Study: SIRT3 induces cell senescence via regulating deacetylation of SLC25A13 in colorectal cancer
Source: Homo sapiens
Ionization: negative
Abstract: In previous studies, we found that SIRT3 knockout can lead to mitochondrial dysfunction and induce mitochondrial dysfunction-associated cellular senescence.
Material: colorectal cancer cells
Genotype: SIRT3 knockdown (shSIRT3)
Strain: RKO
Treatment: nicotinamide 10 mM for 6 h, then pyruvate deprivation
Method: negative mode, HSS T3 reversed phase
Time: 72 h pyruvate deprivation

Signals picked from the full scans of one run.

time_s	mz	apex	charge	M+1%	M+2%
131	191.8535	2.0e5	-	-	-
131	126.8791	1.7e5	-	-	-
132	195.8093	1.7e6	-	-	-
132	164.8343	9.1e5	-	-	-
132	205.8381	8.1e5	-	-	-
132	215.8670	6.3e5	-	-	-
132	132.8660	6.0e5	-	-	-
132	192.9272	5.4e5	-	-	-
132	360.0702	3.3e5	-	-	-
132	214.8785	3.1e5	-	-	-
132	258.9147	3.0e5	-	-	-
132	201.8004	2.7e5	-	-	-
132	209.8323	2.5e5	-	-	-
132	213.8877	2.1e5	-	-	-
132	141.8662	2.0e5	-	-	-
133	197.8063	2.2e6	-	-	-
133	187.8593	1.7e6	-	-	-
133	199.8034	1.2e6	-	-	-
133	189.8564	1.0e6	-	-	-
133	217.8641	4.6e5	-	-	-
133	122.8922	4.2e5	-	-	-
133	170.8691	2.9e5	-	-	-
133	194.9227	2.6e5	-	-	-
133	222.8286	1.8e5	-	-	-
133	224.8255	1.7e5	-	-	-
133	124.8893	1.7e5	-	-	-
134	153.0539	2.5e5	-	-	-
134	159.8769	2.4e5	-	-	-
134	404.1294	2.2e5	-	-	-
134	362.8740	2.1e5	-	-	-
134	431.0316	1.8e5	-	-	-
134	352.8523	1.7e5	-	-	-
135	117.0174	1.6e6	-	-	-
135	90.0259	1.3e6	-	-	-
135	225.8959	8.4e5	-	-	-
135	363.0337	3.6e5	-	-	-
135	133.0488	3.3e5	-	-	-
135	178.0493	2.2e5	-	-	-
135	199.8979	1.9e5	-	-	-
135	188.9476	1.9e5	-	-	-
136	134.0453	1.8e6	-	-	-
136	207.8352	7.1e5	-	-	-
136	241.8908	2.8e5	-	-	-
136	233.9292	2.8e5	-	-	-
137	180.8979	6.5e5	-	-	-
137	404.0128	3.5e5	-	-	-
137	255.8210	2.1e5	-	-	-
137	149.0226	2.1e5	-	-	-
138	78.9571	2.0e6	-	-	-
138	134.9778	3.6e5	-	-	-
139	518.0830	2.2e6	1	21	-
139	135.0250	1.1e6	-	-	-
139	414.0416	8.2e5	1	17	-
139	135.0234	6.5e5	-	-	-
139	436.0493	4.0e5	-	-	-
139	444.9708	3.7e5	-	-	-
139	693.1160	2.5e5	-	-	-
139	726.9714	2.4e5	-	-	-
139	409.0497	2.1e5	-	-	-
139	136.9079	2.0e5	-	-	-
140	217.0815	9.1e5	-	-	-
140	146.9641	6.8e5	-	-	-
140	445.9789	5.3e5	-	-	-
140	444.0319	4.0e5	-	-	-
140	105.9340	1.9e5	-	-	-
140	540.0657	1.7e5	-	-	-
141	232.0813	7.4e5	-	-	-
141	192.9882	5.0e5	-	-	-
141	548.0938	2.4e5	-	-	-
141	182.8950	2.2e5	-	-	-
141	104.9520	1.7e5	-	-	-
142	103.9183	7.2e5	-	-	-
142	241.0817	5.0e5	-	-	-
142	271.0050	4.5e5	-	-	-
142	634.0324	2.8e5	-	-	-
142	172.8661	2.0e5	-	-	-
142	159.8583	1.8e5	-	-	-
142	410.1221	1.7e5	-	-	-
143	117.0174	1.5e6	-	-	-
143	196.8928	2.8e5	-	-	-
143	119.9451	2.0e5	-	-	-
143	610.0818	1.7e5	-	-	-
144	96.9582	2.1e6	-	-	-
144	90.0259	1.2e6	-	-	-
144	695.9674	5.8e5	-	-	-
144	111.0069	3.0e5	-	-	-
145	116.9266	8.2e5	-	-	-
145	252.9151	2.5e5	-	-	-
145	289.9355	2.4e5	-	-	-
145	696.9603	2.2e5	-	-	-
145	194.9853	2.1e5	-	-	-
145	224.9200	2.1e5	-	-	-
145	396.8794	1.7e5	-	-	-
146	220.0074	3.7e5	-	-	-
147	150.0401	5.4e5	-	-	-
147	697.9655	3.2e5	-	-	-
147	227.8930	2.8e5	-	-	-
147	397.8872	2.5e5	-	-	-
147	606.1379	2.2e5	-	-	-
147	248.0763	1.8e5	-	-	-
147	301.9057	1.8e5	-	-	-
147	634.5331	1.8e5	-	-	-
147	338.9186	1.7e5	-	-	-
147	369.0972	1.7e5	-	-	-
148	197.9008	5.0e5	-	-	-
148	694.9596	3.9e5	-	-	-
148	157.8612	3.5e5	-	-	-
148	347.9397	2.9e5	-	-	-
149	288.8757	1.7e6	-	-	-
149	167.0193	8.8e5	-	-	-
149	348.9476	5.6e5	-	-	-
149	630.0581	2.6e5	-	-	-
149	501.9103	2.4e5	-	-	-
150	142.0491	9.1e5	-	-	-
150	302.9422	3.1e5	-	-	-
150	422.1223	1.8e5	-	-	-
150	122.0309	1.7e5	-	-	-
151	90.0258	1.2e6	-	-	-
151	282.9607	7.0e5	-	-	-
151	108.0184	2.9e5	-	-	-
151	297.8685	2.7e5	-	-	-
151	96.0184	2.4e5	-	-	-
151	254.9889	2.4e5	-	-	-
151	226.9263	2.3e5	-	-	-
151	270.9315	2.3e5	-	-	-
151	229.9590	2.2e5	-	-	-
151	139.0241	1.7e5	-	-	-
151	272.9318	1.7e5	-	-	-
151	126.0178	1.7e5	-	-	-
152	290.8727	1.9e6	-	-	-
152	135.0336	1.3e6	-	-	-
152	135.0237	1.3e6	-	-	-
152	224.9258	6.1e5	-	-	-
152	269.9237	4.0e5	-	-	-
152	295.8714	3.2e5	-	-	-
152	93.0269	2.9e5	-	-	-
152	146.0228	2.8e5	-	-	-
152	300.9014	2.6e5	-	-	-
152	89.0259	2.0e5	-	-	-
152	135.0422	2.0e5	-	-	-
152	401.9672	1.9e5	-	-	-
152	156.9736	1.8e5	-	-	-
152	135.0187	1.8e5	-	-	-
152	197.0246	1.8e5	-	-	-
152	354.0419	1.8e5	-	-	-
152	235.9579	1.7e5	-	-	-
153	101.0225	1.9e6	-	-	-
153	292.8698	5.2e5	-	-	-
153	253.9068	4.6e5	-	-	-
153	126.0290	3.7e5	-	-	-
153	135.0202	2.9e5	-	-	-
153	172.0095	2.8e5	-	-	-
153	260.9027	2.5e5	-	-	-
153	280.9258	2.5e5	-	-	-
154	213.0113	1.0e6	-	-	-
154	764.0912	4.3e5	-	-	-
154	262.9277	4.3e5	-	-	-
154	293.0505	4.3e5	-	-	-
154	622.0659	3.5e5	-	-	-
154	128.0274	3.1e5	-	-	-
154	150.0165	2.6e5	-	-	-
154	99.0432	2.4e5	-	-	-
154	127.9860	2.0e5	-	-	-
154	411.9962	2.0e5	-	-	-
154	418.1020	1.9e5	-	-	-
154	183.9685	1.7e5	-	-	-
154	326.9606	1.7e5	-	-	-
155	252.8989	5.3e5	-	-	-
155	362.9895	4.0e5	-	-	-
155	128.0375	2.8e5	-	-	-
155	363.9969	2.7e5	-	-	-
155	255.9037	2.6e5	-	-	-
155	275.0259	2.5e5	-	-	-
155	265.0695	2.3e5	-	-	-
155	321.9874	1.9e5	-	-	-
155	197.0300	1.9e5	-	-	-
155	161.0630	1.8e5	-	-	-
155	154.0128	1.7e5	-	-	-
156	279.0586	1.6e6	1	13	-
156	272.9566	1.2e6	-	-	-
156	185.9922	1.0e6	-	-	-
156	280.9606	9.8e5	-	-	-
156	134.0214	6.7e5	-	-	-
156	257.0766	6.1e5	-	-	-
156	236.9549	5.9e5	-	-	-
156	226.0108	5.8e5	-	-	-
156	381.9411	5.4e5	-	-	-
156	217.9298	4.9e5	-	-	-
156	190.9644	4.3e5	-	-	-
156	357.0011	3.4e5	-	-	-
156	185.0299	3.4e5	-	-	-
156	315.9290	3.3e5	-	-	-
156	286.9224	2.1e5	-	-	-
156	232.9593	2.0e5	-	-	-
156	346.9725	1.7e5	-	-	-
156	257.9920	1.7e5	-	-	-
157	135.0252	2.0e6	-	-	-
157	196.0211	2.0e6	-	-	-
157	279.9524	2.0e6	-	-	-
157	227.9586	1.4e6	-	-	-
157	173.0032	1.4e6	-	-	-
157	151.0243	1.2e6	-	-	-
157	273.9646	1.0e6	-	-	-
157	286.0547	1.0e6	-	-	-
157	135.0796	1.0e6	-	-	-
157	275.9579	8.2e5	-	-	-
157	321.9633	7.3e5	1	12	-
157	233.0068	6.0e5	-	-	-
157	268.9621	5.5e5	-	-	-
157	372.9934	4.9e5	-	-	-
157	244.0450	4.6e5	-	-	-
157	345.9645	4.4e5	-	-	-
157	298.9043	4.0e5	-	-	-
157	187.9893	3.8e5	-	-	-
157	660.9886	3.7e5	-	-	-
157	319.9920	3.4e5	-	-	-
157	798.0290	3.1e5	-	-	-
157	231.0973	3.0e5	-	-	-
157	247.9929	2.9e5	-	-	-
157	129.0305	2.9e5	-	-	-
157	266.0271	2.7e5	-	-	-
157	246.0160	2.4e5	-	-	-
157	264.9248	2.2e5	-	-	-
157	727.9767	2.1e5	-	-	-
157	551.1346	2.1e5	-	-	-
157	297.9630	2.0e5	-	-	-
157	316.9836	2.0e5	-	-	-
157	516.9229	1.9e5	-	-	-
157	317.9915	1.8e5	-	-	-
157	315.8944	1.8e5	-	-	-
158	181.0350	2.1e6	-	-	-
158	135.0347	1.8e6	1	17	45
158	116.0334	1.3e6	-	-	-
158	90.0259	1.2e6	-	-	-
158	198.0252	1.1e6	-	-	-
158	134.9782	9.3e5	-	-	-
158	124.0134	4.4e5	-	-	-
158	135.0378	3.8e5	-	-	-
158	309.9881	3.7e5	-	-	-
158	383.9381	3.6e5	-	-	-
158	644.0264	3.6e5	-	-	-
158	284.9252	2.9e5	-	-	-
158	326.9879	2.6e5	-	-	-
158	311.9347	2.3e5	-	-	-
158	789.0324	2.1e5	-	-	-
158	238.9505	2.1e5	-	-	-
158	110.0341	1.9e5	-	-	-
158	696.0399	1.9e5	-	-	-
159	135.0812	7.8e5	-	-	-
159	134.9796	7.6e5	-	-	-
159	318.0751	6.4e5	-	-	-
159	251.9575	4.4e5	-	-	-
159	96.8355	4.0e5	-	-	-
159	244.9615	3.6e5	-	-	-
159	254.8959	3.2e5	-	-	-
159	164.0102	2.9e5	-	-	-
159	374.9886	2.6e5	-	-	-
159	192.9649	2.2e5	-	-	-
159	365.9904	2.1e5	-	-	-
160	101.0225	1.9e6	-	-	-
160	325.9577	1.3e6	-	-	-
160	251.0409	1.0e6	1	10	-
160	629.0563	8.7e5	-	-	-
160	170.0441	5.7e5	-	-	-
160	134.0214	4.9e5	-	-	-
160	289.0665	3.8e5	-	-	-
160	96.8365	3.6e5	-	-	-
160	284.9561	3.2e5	-	-	-
160	706.9993	3.2e5	-	-	-
160	296.0796	2.9e5	-	-	-
160	275.8440	2.3e5	-	-	-
160	277.9571	1.9e5	-	-	-
160	277.9355	1.7e5	-	-	-
161	78.9571	1.7e6	-	-	-
161	91.0018	1.2e6	-	-	-
161	632.5274	8.9e5	1	65	-
161	456.0735	4.2e5	-	-	-
161	288.1189	3.8e5	-	-	-
161	182.9893	3.4e5	-	-	-
161	305.9304	2.2e5	-	-	-
161	277.8411	2.1e5	-	-	-
161	260.9327	2.7e5	-	-	-
161	204.0320	1.7e5	-	-	-
161	393.9448	1.7e5	-	-	-
164	154.0491	1.9e5	-	-	-
164	501.9100	1.9e5	-	-	-
164	197.8063	1.1e6	-	-	-
164	199.8034	5.5e5	-	-	-
164	384.0311	4.9e5	-	-	-
164	461.9738	4.7e5	-	-	-
164	656.9880	2.7e5	-	-	-
164	726.9709	2.5e5	-	-	-
164	661.9900	2.4e5	-	-	-
164	89.9238	2.0e5	-	-	-
164	451.9447	1.7e5	-	-	-
166	705.9964	1.2e6	-	-	-
166	195.8092	1.0e6	-	-	-
166	307.8545	4.2e5	-	-	-
166	506.9710	3.3e5	-	-	-
166	197.8882	2.5e5	-	-	-
166	352.8526	2.3e5	-	-	-
167	659.9870	9.5e5	-	-	-
167	168.0648	6.4e5	-	-	-
167	118.0207	5.9e5	-	-	-
167	707.9980	3.4e5	-	-	-
167	258.9147	2.7e5	-	-	-
167	460.0264	2.1e5	-	-	-
167	511.0200	2.0e5	-	-	-
167	188.9314	1.9e5	-	-	-
168	277.8596	2.9e5	-	-	-
168	279.8566	2.4e5	-	-	-
168	159.8768	2.2e5	-	-	-
169	565.0453	1.2e6	1	22	-
169	103.9183	8.0e5	-	-	-
169	969.1282	2.6e5	-	-	-
169	430.0362	2.5e5	-	-	-
169	725.1056	2.2e5	-	-	-
169	710.0951	1.7e5	-	-	-
170	369.0203	2.1e5	-	-	-
170	104.9261	1.9e5	-	-	-
170	350.1078	1.8e5	-	-	-
170	420.0077	1.8e5	-	-	-
171	164.0560	1.1e6	1	8	-
172	127.0130	1.7e6	1	6	-
172	90.0258	1.1e6	-	-	-
172	142.0491	8.5e5	-	-	-
172	89.0253	2.6e5	-	-	-
173	261.9405	9.0e5	-	-	-
173	241.8828	3.8e5	-	-	-
173	218.9429	2.2e5	-	-	-
174	302.0980	4.0e5	-	-	-
174	117.0211	2.2e5	-	-	-
175	187.8593	1.4e6	-	-	-
175	364.0806	1.1e6	1	13	-
176	228.0499	2.3e5	-	-	-
177	251.9117	3.2e5	-	-	-
177	550.1444	2.6e5	-	-	-
177	243.8799	2.4e5	-	-	-
177	216.8755	1.7e5	-	-	-
178	216.9426	1.4e6	-	-	-
178	185.0051	7.3e5	-	-	-
178	201.9953	5.8e5	-	-	-
178	233.9454	4.1e5	-	-	-
178	214.9947	2.7e5	-	-	-
178	141.8662	2.1e5	-	-	-
178	215.9457	1.7e5	-	-	-
178	726.0302	1.7e5	-	-	-
179	99.0069	1.0e6	-	-	-
179	257.9460	7.0e5	-	-	-
179	638.0621	3.6e5	-	-	-
179	233.9338	2.9e5	-	-	-
180	206.9137	8.4e5	-	-	-
180	174.9762	3.4e5	-	-	-
180	704.9993	1.9e5	-	-	-
181	302.0319	6.2e5	-	-	-
181	606.0208	4.9e5	-	-	-
181	208.0270	3.6e5	-	-	-
181	301.0241	2.4e5	-	-	-
182	121.0276	1.5e6	-	-	-
182	606.0316	4.3e5	-	-	-
182	402.9932	3.4e5	-	-	-
182	208.9105	2.9e5	-	-	-
182	172.9525	2.7e5	-	-	-
182	200.9702	1.9e5	-	-	-
183	633.0310	1.4e6	1	38	-
183	257.0267	8.2e5	-	-	-
183	287.9561	5.6e5	-	-	-
183	288.9643	4.2e5	-	-	-
183	304.0322	3.7e5	-	-	-
184	352.0110	2.8e5	-	-	-
184	936.5703	1.8e5	-	-	-
185	130.0490	2.0e6	-	-	-
185	700.9942	2.8e5	-	-	-
186	134.0453	1.6e6	-	-	-
186	361.0875	1.1e6	1	17	-
186	90.0258	1.0e6	-	-	-
186	248.0219	2.3e5	-	-	-
186	432.1183	2.2e5	-	-	-
187	188.0548	1.9e6	1	9	-
189	231.0972	4.1e5	-	-	-
189	604.0564	2.5e5	-	-	-
189	96.8358	2.5e5	-	-	-
190	656.0717	5.3e5	1	23	-
190	468.1272	4.1e5	-	-	-
190	655.0633	3.4e5	-	-	-
190	606.1379	2.9e5	-	-	-
190	634.5333	2.5e5	-	-	-
190	320.0609	2.3e5	-	-	-
190	151.5191	2.1e5	-	-	-
190	232.9012	1.8e5	-	-	-
191	791.0849	6.3e5	1	28	57
191	606.1122	5.3e5	-	-	-
191	640.0768	3.2e5	-	-	-
192	248.9206	2.8e5	-	-	-
192	275.0196	2.0e5	-	-	-
193	134.0453	1.6e6	-	-	-
193	121.0276	1.5e6	-	-	-
193	438.1168	1.2e6	1	19	-
193	698.0746	5.0e5	2	54	-
193	248.0762	1.9e5	-	-	-
